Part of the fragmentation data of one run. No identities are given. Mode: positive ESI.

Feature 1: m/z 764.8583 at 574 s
117.0953 <23> 389.2533 <18> 409.2700 <23> 438.2899 <29> 447.2944 <17> 467.3114 <24> 496.3319 <22> 505.3335 <19> 525.3520 <19> 764.8643 <100>

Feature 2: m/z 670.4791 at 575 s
117.0956 <45> 175.1362 <22> 389.2491 <29> 447.2918 <38> 505.3334 <47> 563.3746 <22> 621.4169 <22> 668.1021 <86> 668.4377 <100> 668.7722 <67>

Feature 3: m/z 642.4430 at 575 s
117.0959 <45> 157.1258 <31> 175.1379 <36> 389.2510 <45> 447.2964 <34> 639.1658 <66> 639.4243 <100> 639.7554 <33> 640.4133 <68> 640.9127 <45>

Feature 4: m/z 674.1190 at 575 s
117.0962 <20> 175.1362 <15> 313.1997 <9> 389.2484 <15> 407.2263 <9> 447.2906 <18> 505.3357 <17> 563.3738 <14> 621.4168 <14> 674.1166 <100>

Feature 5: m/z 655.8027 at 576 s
117.0952 <87> 175.1363 <28> 389.2527 <47> 447.2957 <65> 505.3344 <50> 563.3773 <41> 621.4175 <31> 653.4238 <100> 653.7618 <74> 654.1003 <66>

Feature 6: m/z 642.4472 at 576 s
117.0958 <85> 133.0898 <46> 175.1382 <62> 389.2532 <48> 447.2941 <54> 505.3347 <50> 563.3788 <48> 639.1638 <52> 639.4210 <100> 640.4106 <46>

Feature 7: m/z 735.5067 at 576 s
115.0796 <54> 117.0949 <100> 133.0909 <61> 157.1268 <43> 175.1368 <72> 233.1776 <42> 731.8156 <53> 732.1502 <93> 732.4920 <81> 732.7474 <50>

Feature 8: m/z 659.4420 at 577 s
117.0952 <14> 175.1369 <11> 389.2527 <14> 447.2944 <16> 454.2854 <9> 483.3086 <8> 505.3337 <17> 563.3788 <11> 621.4167 <10> 659.4421 <100>

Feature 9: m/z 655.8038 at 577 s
117.0957 <28> 233.1806 <20> 389.2545 <31> 447.2970 <35> 505.3383 <35> 563.3787 <23> 621.4191 <20> 653.4252 <98> 653.7657 <100> 654.0999 <51>

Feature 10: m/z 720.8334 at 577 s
87.0496 <62> 99.0859 <58> 117.0955 <99> 133.0900 <70> 157.1265 <69> 175.1377 <87> 233.1783 <60> 717.4744 <100> 717.8098 <82> 718.1407 <56>

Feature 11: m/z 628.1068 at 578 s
115.0811 <59> 117.0952 <88> 175.1371 <94> 389.2532 <100> 447.2916 <88> 505.3365 <98> 563.3766 <82> 623.3987 <56> 624.7504 <62> 625.0838 <73>

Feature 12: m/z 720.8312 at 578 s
89.0656 <37> 117.0956 <100> 133.0908 <44> 157.1253 <55> 175.1375 <68> 233.1765 <38> 717.1415 <54> 717.4749 <88> 717.8104 <64> 718.1418 <38>

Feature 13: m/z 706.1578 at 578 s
99.0858 <40> 115.0784 <34> 117.0959 <78> 133.0909 <39> 157.1269 <32> 175.1377 <55> 177.1196 <35> 702.7979 <82> 703.1370 <100> 703.4702 <66>

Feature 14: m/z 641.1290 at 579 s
117.0949 <35> 175.1375 <28> 389.2527 <40> 447.2972 <43> 505.3370 <33> 638.7554 <91> 638.9173 <27> 639.0906 <100> 639.1696 <27> 639.4219 <68>

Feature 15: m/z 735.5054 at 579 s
117.0953 <65> 133.0903 <28> 175.1373 <44> 505.3342 <32> 731.8148 <84> 732.1502 <100> 732.4859 <76> 732.7439 <34> 732.8132 <31> 732.9932 <28>

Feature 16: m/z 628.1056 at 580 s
117.0959 <78> 133.0902 <48> 175.1369 <43> 389.2540 <100> 447.2951 <94> 505.3366 <93> 563.3794 <64> 621.4175 <49> 623.3996 <46> 624.7496 <46>

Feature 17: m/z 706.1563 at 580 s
99.0864 <62> 117.0956 <98> 133.0906 <64> 157.1270 <60> 175.1371 <78> 233.1777 <53> 447.2949 <58> 702.8000 <100> 703.1325 <100> 703.4692 <77>

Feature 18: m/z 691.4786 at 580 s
115.0798 <32> 117.0951 <54> 133.0894 <38> 157.1263 <38> 175.1370 <63> 688.1238 <73> 688.4606 <100> 688.7929 <79> 689.1270 <38> 691.4741 <47>

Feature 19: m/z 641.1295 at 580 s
117.0950 <13> 175.1375 <13> 389.2537 <16> 447.2941 <16> 505.3348 <18> 563.3771 <12> 609.3807 <10> 638.7546 <86> 639.0902 <100> 639.4240 <71>

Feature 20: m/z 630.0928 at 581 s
117.0960 <11> 389.2530 <14> 447.2941 <13> 505.3340 <13> 563.3781 <13> 621.4196 <10> 626.6824 <9> 627.9126 <9> 628.1514 <8> 630.0927 <100>

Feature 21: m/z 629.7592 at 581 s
117.0956 <8> 389.2518 <8> 391.2346 <6> 447.2946 <12> 505.3380 <9> 563.3795 <7> 621.4228 <8> 627.9085 <5> 628.1630 <6> 629.7568 <100>

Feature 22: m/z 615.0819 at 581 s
117.0963 <11> 389.2571 <8> 405.2470 <5> 446.2903 <5> 447.2944 <10> 463.2888 <5> 505.3354 <10> 521.3310 <4> 563.3781 <8> 615.0831 <100>

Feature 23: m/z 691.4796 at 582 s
87.0491 <50> 99.0864 <58> 117.0957 <100> 133.0902 <43> 175.1377 <72> 233.1787 <59> 505.3281 <60> 688.1213 <63> 688.4631 <83> 688.7933 <55>

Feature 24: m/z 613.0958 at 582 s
117.0955 <94> 175.1367 <46> 389.2527 <64> 405.2491 <47> 446.2880 <38> 447.2950 <100> 504.3309 <40> 505.3352 <60> 563.3788 <61> 611.3915 <42>

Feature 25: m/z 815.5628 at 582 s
117.0956 <7> 389.2537 <7> 447.2943 <8> 505.3359 <9> 563.3768 <8> 621.4196 <8> 812.8943 <9> 813.2274 <14> 813.5626 <10> 815.5633 <100>

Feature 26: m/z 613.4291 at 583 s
117.0969 <81> 313.2002 <42> 389.2533 <84> 405.2506 <50> 446.2839 <44> 447.2935 <100> 463.2880 <41> 505.3317 <80> 563.3756 <58> 611.3954 <48>

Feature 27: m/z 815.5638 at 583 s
117.0959 <8> 447.2933 <8> 505.3364 <10> 563.3771 <9> 621.4218 <8> 679.4624 <7> 812.8939 <11> 813.2288 <13> 813.5648 <11> 815.5627 <100>

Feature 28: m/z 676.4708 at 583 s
117.0949 <55> 175.1355 <39> 389.2496 <34> 673.4489 <81> 673.7869 <49> 673.9592 <66> 674.1193 <36> 674.2056 <100> 674.4547 <97> 674.7092 <57>

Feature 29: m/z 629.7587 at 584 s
117.0955 <8> 389.2526 <11> 447.2935 <10> 505.3372 <8> 563.3763 <8> 621.4164 <7> 626.6704 <6> 626.9246 <8> 627.9049 <5> 629.7571 <100>

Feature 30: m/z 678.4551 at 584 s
117.0960 <11> 157.1254 <5> 175.1366 <8> 389.2514 <6> 447.2926 <7> 675.4498 <22> 675.6903 <6> 675.9495 <22> 676.4506 <9> 678.4549 <100>

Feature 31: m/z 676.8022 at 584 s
117.0955 <71> 175.1363 <47> 389.2531 <54> 505.3336 <53> 621.4195 <51> 673.7803 <52> 673.9532 <56> 674.2062 <69> 674.4586 <100> 674.7064 <48>

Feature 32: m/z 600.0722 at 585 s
117.0964 <5> 361.2213 <4> 389.2532 <8> 419.2659 <5> 424.2704 <4> 447.2934 <8> 505.3349 <7> 563.3799 <5> 593.3873 <5> 600.0713 <100>

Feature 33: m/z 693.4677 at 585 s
117.0955 <13> 175.1354 <7> 389.2519 <14> 447.2898 <17> 505.3326 <14> 534.3416 <7> 563.3762 <13> 621.4151 <13> 679.4599 <8> 693.4641 <100>

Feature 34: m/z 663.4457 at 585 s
99.0858 <8> 115.0800 <7> 117.0960 <13> 133.0905 <7> 175.1358 <8> 447.2929 <8> 505.3372 <6> 563.3823 <7> 621.4132 <6> 663.4458 <100>

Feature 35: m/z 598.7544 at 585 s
175.1377 <44> 361.2204 <42> 389.2520 <100> 419.2613 <66> 447.2982 <77> 477.3051 <44> 505.3371 <79> 563.3808 <71> 593.3903 <49> 595.3856 <37>

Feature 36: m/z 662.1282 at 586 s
99.0848 <54> 117.0948 <100> 157.1269 <52> 175.1364 <78> 233.1781 <51> 447.2937 <79> 505.3354 <56> 621.4186 <68> 658.7699 <65> 659.1082 <71>

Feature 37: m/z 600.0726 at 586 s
117.0960 <5> 175.1387 <4> 389.2500 <6> 447.2944 <8> 453.2961 <5> 505.3377 <5> 535.3486 <5> 563.3707 <4> 593.3898 <4> 600.0706 <100>

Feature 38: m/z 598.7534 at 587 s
175.1364 <58> 389.2539 <98> 419.2602 <58> 447.2928 <100> 477.3041 <66> 482.3205 <54> 505.3380 <85> 535.3473 <56> 563.3766 <81> 595.3885 <62>

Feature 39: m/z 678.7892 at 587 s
117.0957 <14> 175.1360 <11> 389.2516 <17> 447.2969 <15> 505.3366 <10> 563.3770 <12> 621.4175 <10> 675.4482 <14> 675.9501 <17> 678.7888 <100>

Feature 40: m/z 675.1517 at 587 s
117.0958 <46> 175.1373 <32> 389.2528 <28> 447.2953 <47> 505.3349 <34> 563.3770 <29> 621.4180 <28> 672.7761 <75> 673.1117 <100> 673.4460 <71>

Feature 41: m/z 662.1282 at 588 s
117.0956 <96> 133.0912 <47> 175.1371 <87> 233.1777 <52> 389.2523 <82> 447.2943 <100> 505.3376 <72> 563.3737 <59> 621.4192 <49> 658.7710 <50>

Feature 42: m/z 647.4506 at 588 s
117.0955 <77> 157.1276 <47> 175.1375 <43> 389.2541 <55> 447.2940 <44> 505.3362 <47> 563.3782 <46> 644.1013 <55> 644.4307 <100> 644.7655 <41>

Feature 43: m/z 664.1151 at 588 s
117.0961 <13> 175.1368 <8> 389.2523 <11> 432.2716 <7> 447.2942 <13> 461.2919 <6> 505.3380 <12> 563.3747 <8> 621.4194 <8> 664.1157 <100>

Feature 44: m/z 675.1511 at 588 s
117.0950 <22> 175.1378 <23> 389.2529 <22> 447.2948 <20> 505.3371 <25> 563.3773 <18> 621.4194 <20> 672.7767 <77> 673.1115 <100> 673.4455 <58>

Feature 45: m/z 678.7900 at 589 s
117.0963 <13> 175.1369 <10> 389.2522 <15> 447.2941 <17> 505.3380 <15> 563.3812 <14> 621.4208 <16> 675.4492 <12> 675.9531 <18> 678.7906 <100>

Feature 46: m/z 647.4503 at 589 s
117.0958 <100> 157.1276 <78> 175.1369 <75> 389.2516 <75> 447.2936 <96> 505.3348 <70> 563.3750 <59> 621.4150 <58> 644.0969 <57> 644.4299 <89>

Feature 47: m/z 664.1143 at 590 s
117.0952 <10> 175.1369 <8> 377.2168 <7> 389.2524 <14> 447.2938 <13> 461.2903 <9> 505.3336 <10> 563.3781 <10> 621.4166 <9> 664.1136 <100>

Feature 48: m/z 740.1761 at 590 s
117.0961 <82> 157.1265 <53> 175.1371 <100> 505.3308 <46> 563.3737 <48> 621.4182 <50> 736.4842 <80> 736.8215 <98> 737.1519 <81> 737.4927 <75>

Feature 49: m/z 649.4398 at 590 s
117.0962 <17> 389.2519 <11> 391.2327 <8> 447.2954 <16> 468.3032 <9> 497.3232 <8> 505.3351 <12> 563.3795 <9> 621.4193 <8> 649.4381 <100>

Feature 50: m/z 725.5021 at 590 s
89.0645 <46> 99.0855 <61> 117.0961 <100> 133.0899 <47> 175.1367 <82> 721.8083 <65> 722.1451 <97> 722.4835 <99> 722.8152 <52> 723.4756 <50>

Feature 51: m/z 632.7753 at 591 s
117.0950 <93> 175.1370 <49> 389.2513 <63> 405.2476 <47> 447.2927 <100> 505.3368 <73> 563.3715 <61> 621.4164 <53> 629.4211 <42> 629.7533 <52>

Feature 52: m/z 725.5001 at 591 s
99.0852 <52> 117.0947 <86> 133.0907 <45> 175.1370 <93> 233.1781 <45> 505.3337 <42> 721.8091 <67> 722.1433 <100> 722.4789 <80> 722.8084 <51>

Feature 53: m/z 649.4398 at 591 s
117.0947 <11> 175.1366 <9> 389.2519 <12> 439.2807 <7> 447.2937 <16> 468.3024 <9> 505.3354 <12> 563.3759 <11> 621.4195 <11> 649.4379 <100>

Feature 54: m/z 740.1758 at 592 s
117.0953 <72> 175.1355 <60> 447.2934 <36> 505.3286 <52> 563.3727 <46> 679.4590 <38> 736.4869 <95> 736.8133 <100> 737.1594 <52> 737.4929 <61>

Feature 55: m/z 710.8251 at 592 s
115.0800 <51> 117.0949 <87> 133.0895 <50> 157.1277 <51> 175.1356 <69> 447.2900 <48> 707.1324 <42> 707.4672 <89> 707.8053 <100> 708.1357 <49>

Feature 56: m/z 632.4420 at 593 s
117.0960 <94> 175.1374 <49> 389.2529 <86> 405.2472 <61> 446.2856 <49> 447.2941 <88> 463.2891 <53> 505.3349 <100> 563.3776 <88> 621.4192 <61>

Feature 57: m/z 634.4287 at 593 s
117.0959 <6> 175.1372 <5> 389.2505 <7> 417.2675 <5> 447.2947 <8> 505.3357 <9> 563.3763 <6> 621.4192 <6> 631.6628 <6> 634.4282 <100>

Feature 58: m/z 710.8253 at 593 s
117.0958 <100> 133.0910 <59> 157.1275 <51> 175.1375 <77> 233.1777 <45> 389.2484 <49> 447.2895 <52> 707.4690 <92> 707.8013 <75> 708.1329 <44>

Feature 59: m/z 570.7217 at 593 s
117.0967 <4> 313.1995 <4> 322.8700 <3> 331.2109 <4> 389.2514 <7> 447.2923 <8> 467.3110 <3> 505.3352 <7> 563.3788 <6> 570.7205 <100>

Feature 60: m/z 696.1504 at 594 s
115.0810 <36> 117.0958 <67> 157.1263 <44> 175.1363 <55> 177.1160 <37> 233.1764 <35> 419.2633 <37> 692.7958 <80> 693.1297 <100> 693.4642 <72>

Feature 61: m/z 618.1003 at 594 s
117.0957 <89> 389.2538 <100> 419.2648 <59> 424.2744 <77> 447.2964 <89> 453.2920 <66> 477.3050 <67> 505.3344 <91> 563.3798 <99> 615.4163 <61>

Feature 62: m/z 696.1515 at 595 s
117.0956 <100> 133.0900 <38> 157.1275 <38> 175.1363 <63> 233.1783 <42> 447.2947 <38> 505.3356 <37> 692.7965 <85> 693.1318 <79> 693.4667 <52>

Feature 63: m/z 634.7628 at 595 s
117.0961 <10> 389.2543 <12> 417.2719 <6> 446.2859 <7> 447.2930 <14> 505.3357 <12> 563.3753 <10> 621.4225 <8> 631.6624 <7> 634.7625 <100>

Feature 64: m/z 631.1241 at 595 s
117.0955 <77> 175.1366 <53> 389.2516 <84> 417.2684 <44> 447.2932 <100> 505.3355 <81> 563.3779 <55> 621.4177 <63> 628.7488 <48> 629.0847 <52>

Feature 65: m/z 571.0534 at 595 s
117.0953 <6> 313.1986 <6> 331.2141 <4> 389.2496 <5> 409.2683 <4> 447.2971 <12> 505.3368 <7> 506.3386 <3> 563.3813 <6> 571.0538 <100>

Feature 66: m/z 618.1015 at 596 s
117.0958 <71> 361.2203 <59> 389.2549 <92> 419.2634 <67> 447.2924 <100> 477.3052 <71> 505.3380 <82> 535.3479 <58> 563.3782 <85> 593.3893 <67>

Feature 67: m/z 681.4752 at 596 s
117.0961 <64> 175.1375 <54> 447.2924 <54> 621.4164 <47> 678.1210 <59> 678.4512 <83> 678.7908 <50> 678.9427 <58> 679.1906 <47> 679.4540 <100>

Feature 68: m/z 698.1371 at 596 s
99.0853 <7> 117.0960 <13> 175.1367 <10> 389.2525 <10> 447.2930 <11> 505.3340 <9> 563.3777 <8> 621.4176 <8> 679.4590 <8> 698.1378 <100>

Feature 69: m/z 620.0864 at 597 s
117.0957 <8> 389.2514 <13> 419.2620 <7> 447.2922 <13> 453.2967 <7> 505.3394 <11> 535.3477 <7> 563.3788 <9> 593.3905 <6> 620.0866 <100>

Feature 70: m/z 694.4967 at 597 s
117.0954 <65> 175.1374 <71> 389.2526 <39> 447.2962 <53> 505.3352 <52> 621.4185 <47> 679.4583 <46> 692.1256 <84> 692.4580 <93> 692.7912 <100>

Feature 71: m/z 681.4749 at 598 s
117.0956 <86> 157.1262 <50> 175.1367 <76> 233.1777 <51> 389.2510 <53> 447.2955 <67> 505.3341 <64> 563.3798 <56> 678.4530 <73> 679.4568 <100>

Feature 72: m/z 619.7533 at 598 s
117.0954 <8> 389.2542 <5> 395.2552 <4> 419.2660 <4> 447.2952 <7> 482.3153 <3> 505.3349 <7> 563.3774 <4> 593.3888 <5> 619.7535 <100>

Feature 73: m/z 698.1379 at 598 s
117.0962 <13> 175.1367 <10> 389.2520 <11> 447.2943 <12> 505.3350 <13> 512.3273 <8> 563.3771 <9> 621.4182 <10> 679.4565 <8> 698.1363 <100>

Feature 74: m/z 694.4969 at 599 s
117.0955 <39> 175.1357 <36> 389.2499 <26> 447.2924 <43> 505.3343 <30> 563.3790 <33> 679.4621 <25> 692.1241 <83> 692.4590 <100> 692.7919 <80>

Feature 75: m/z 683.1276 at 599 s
117.0960 <8> 175.1363 <6> 389.2515 <8> 447.2941 <8> 505.3355 <6> 563.3782 <6> 621.4173 <5> 679.4612 <6> 680.4676 <4> 683.1258 <100>

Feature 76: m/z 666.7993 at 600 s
117.0954 <58> 175.1364 <52> 389.2527 <46> 447.2927 <66> 505.3356 <43> 563.3776 <44> 621.4194 <37> 663.4474 <100> 663.7005 <34> 663.7786 <45>

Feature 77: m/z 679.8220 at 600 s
117.0948 <35> 389.2516 <31> 409.2682 <26> 447.2946 <35> 505.3337 <31> 563.3785 <28> 621.4186 <31> 677.4473 <100> 677.7825 <91> 678.1158 <61>

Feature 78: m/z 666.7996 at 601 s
117.0958 <100> 175.1367 <68> 389.2533 <63> 439.2790 <58> 447.2927 <80> 505.3356 <80> 563.3753 <66> 621.4159 <72> 663.4476 <98> 663.7781 <59>

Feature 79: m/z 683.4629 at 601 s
117.0956 <12> 175.1368 <9> 389.2530 <11> 447.2950 <12> 505.3337 <13> 563.3769 <10> 621.4197 <9> 679.4589 <9> 680.4632 <8> 683.4611 <100>

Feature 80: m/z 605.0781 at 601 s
117.0958 <5> 375.2392 <3> 389.2533 <6> 402.2609 <5> 447.2940 <6> 491.3205 <4> 505.3361 <6> 563.3769 <3> 603.4085 <5> 605.0775 <100>

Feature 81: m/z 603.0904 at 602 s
117.0954 <86> 313.2026 <48> 389.2538 <90> 433.2770 <84> 447.2952 <100> 491.3212 <58> 505.3330 <79> 518.3453 <52> 549.3638 <78> 563.3775 <64>

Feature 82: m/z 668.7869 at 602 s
117.0954 <9> 389.2531 <11> 391.2332 <7> 410.2590 <8> 447.2944 <14> 468.3048 <9> 505.3365 <13> 563.3761 <8> 621.4194 <8> 668.7857 <100>

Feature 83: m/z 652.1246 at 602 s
117.0964 <83> 175.1382 <70> 389.2535 <73> 405.2500 <47> 447.2944 <100> 505.3362 <70> 563.3788 <89> 621.4207 <70> 637.4155 <63> 649.1061 <50>

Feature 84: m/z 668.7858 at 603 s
117.0957 <8> 175.1364 <7> 389.2519 <11> 410.2586 <8> 439.2800 <8> 447.2960 <12> 505.3358 <11> 563.3785 <8> 621.4152 <9> 668.7863 <100>

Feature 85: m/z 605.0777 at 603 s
375.2392 <5> 389.2541 <7> 431.2813 <5> 433.2829 <5> 447.2979 <7> 491.3221 <5> 505.3369 <6> 563.3773 <5> 603.4096 <6> 605.0785 <100>

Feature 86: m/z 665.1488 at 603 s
117.0958 <38> 389.2541 <39> 447.2962 <42> 505.3380 <34> 621.4211 <35> 662.7734 <91> 662.9491 <46> 663.1102 <100> 663.2014 <59> 663.4485 <97>

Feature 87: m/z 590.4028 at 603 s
117.0960 <3> 175.1362 <3> 389.2539 <7> 447.2935 <9> 467.3106 <3> 505.3371 <5> 563.3806 <6> 587.5505 <10> 588.5577 <4> 590.4031 <100>

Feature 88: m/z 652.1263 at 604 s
117.0957 <69> 175.1374 <62> 389.2531 <76> 405.2496 <61> 417.2682 <55> 447.2944 <100> 505.3349 <84> 563.3793 <70> 621.4194 <62> 637.4167 <53>

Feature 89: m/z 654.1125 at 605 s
117.0957 <9> 389.2531 <9> 447.2949 <11> 505.3378 <9> 563.3815 <9> 621.4197 <9> 651.9442 <12> 652.1949 <11> 652.4444 <12> 654.1127 <100>

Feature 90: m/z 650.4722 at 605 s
117.0967 <75> 175.1382 <56> 389.2527 <78> 417.2679 <49> 447.2943 <100> 505.3361 <80> 563.3765 <80> 621.4202 <67> 637.4134 <45> 648.4344 <53>

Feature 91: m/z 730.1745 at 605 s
117.0961 <100> 133.0908 <43> 157.1275 <50> 175.1373 <55> 505.3324 <44> 621.4187 <44> 726.4789 <60> 726.8213 <74> 727.1516 <45> 727.4784 <51>

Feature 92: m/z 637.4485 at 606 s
117.0959 <95> 389.2538 <75> 447.2948 <100> 477.3056 <69> 505.3372 <100> 563.3770 <95> 621.4212 <85> 634.9147 <63> 635.1683 <92> 635.4193 <74>

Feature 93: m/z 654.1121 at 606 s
117.0953 <9> 389.2521 <11> 447.2934 <15> 505.3351 <12> 563.3801 <9> 621.4180 <9> 651.9448 <14> 652.1918 <16> 652.4440 <14> 654.1108 <100>

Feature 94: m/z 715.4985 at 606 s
99.0851 <43> 115.0803 <48> 117.0958 <100> 157.1270 <58> 175.1374 <90> 389.2544 <48> 447.2930 <55> 563.3777 <57> 712.1431 <83> 712.4698 <59>

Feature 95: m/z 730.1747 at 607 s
117.0954 <100> 157.1266 <52> 175.1368 <72> 447.2896 <65> 563.3719 <64> 621.4166 <52> 726.4807 <71> 726.8164 <75> 727.1542 <62> 727.4813 <51>

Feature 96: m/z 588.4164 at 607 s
117.0957 <43> 175.1371 <36> 331.2126 <33> 380.2500 <33> 389.2534 <87> 438.2906 <48> 447.2930 <100> 467.3096 <32> 505.3369 <83> 563.3788 <57>

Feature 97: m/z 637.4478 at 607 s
117.0960 <84> 175.1360 <73> 389.2535 <80> 419.2625 <59> 447.2959 <100> 477.3071 <58> 505.3338 <71> 563.3786 <84> 621.4187 <73> 635.1669 <58>

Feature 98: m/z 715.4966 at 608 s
117.0956 <100> 157.1255 <50> 175.1368 <74> 389.2537 <52> 447.2945 <65> 505.3339 <59> 679.4592 <56> 711.8069 <49> 712.1443 <62> 712.4746 <79>

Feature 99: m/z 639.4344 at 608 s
117.0953 <7> 389.2525 <10> 409.2682 <7> 424.2729 <7> 447.2931 <10> 453.2966 <7> 505.3337 <9> 563.3741 <8> 621.4163 <9> 639.4346 <100>

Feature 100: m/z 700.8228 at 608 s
115.0802 <51> 117.0956 <100> 157.1257 <68> 175.1364 <69> 233.1787 <54> 447.2922 <59> 505.3326 <60> 697.4663 <81> 697.8000 <92> 698.1360 <66>

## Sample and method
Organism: Mus musculus
Instrument: impact
Extract: 50% methanol
Health: Chagas disease (infected)
Latitude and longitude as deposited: 32.84 N, 117.26 W
Material: feces
Treatment: Trypanosoma cruzi infection (CL+Luc)
Method: LC-MS C18 positive ESI, maXis Impact
Infection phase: pre
Time: day 0 post-infection
MassIVE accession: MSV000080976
